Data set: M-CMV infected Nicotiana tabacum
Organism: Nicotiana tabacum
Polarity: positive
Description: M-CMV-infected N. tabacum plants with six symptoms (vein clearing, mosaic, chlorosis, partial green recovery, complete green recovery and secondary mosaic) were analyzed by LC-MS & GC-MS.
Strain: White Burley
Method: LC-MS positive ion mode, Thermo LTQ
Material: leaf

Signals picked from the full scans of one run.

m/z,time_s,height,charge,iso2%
903.5,379,2.8e4,-,-
615.8,379,2.7e4,1,-
601.0,379,2.3e4,-,-
233.1,379,1.5e4,-,-
617.7,379,1.3e4,1,-
390.6,379,1.3e4,-,-
230.1,379,1.3e4,-,-
204.1,379,5.2e4,-,-
220.0,379,1.9e4,-,-
219.0,379,1.5e4,-,-
271.1,379,1.2e4,-,-
200.0,380,3.3e4,-,-
105.1,380,3.8e4,-,-
212.1,380,2.2e4,-,-
86.4,381,2.9e4,-,-
98.9,381,2.6e4,-,-
324.3,382,1.5e4,-,-
223.3,382,1.4e4,-,-
296.9,382,1.1e4,-,-
287.0,382,3.3e4,-,-
94.2,382,3.2e4,-,-
231.1,382,1.3e4,-,-
203.0,383,3.7e4,-,-
194.0,383,3.4e4,-,-
310.0,383,1.1e4,-,-
232.0,384,2.3e4,-,-
80.2,384,1.7e4,-,-
295.1,384,5.3e4,-,-
286.2,384,1.8e4,-,-
244.1,384,1.4e4,-,-
311.9,384,1.4e4,-,-
82.9,386,3.9e4,-,-
309.0,386,1.7e4,-,-
297.9,386,1.6e4,-,-
115.3,386,4.7e4,-,-
92.0,387,2.6e4,-,-
213.0,387,2.6e4,-,-
254.0,387,1.1e4,-,-
300.1,388,1.3e4,-,-
303.5,388,2.3e4,-,-
310.0,388,1.2e4,-,-
179.3,389,2.4e4,-,-
265.3,389,1.2e4,-,-
211.0,392,1.7e4,-,-
202.0,394,3.4e4,-,-
237.1,394,1.1e4,-,-
165.0,394,3.3e4,-,-
303.5,394,2.1e4,-,-
82.3,396,1.2e4,-,-
233.3,398,1.3e4,-,-
295.4,400,2.3e4,-,-
209.2,401,2.2e4,-,-
195.2,402,5.9e4,-,-
209.9,404,6.0e4,-,-
296.1,406,1.3e4,-,-
303.5,410,2.0e4,-,-
295.0,415,1.9e4,-,-
286.3,416,1.4e4,-,-
233.4,421,1.3e4,-,-
294.1,426,1.1e4,-,-
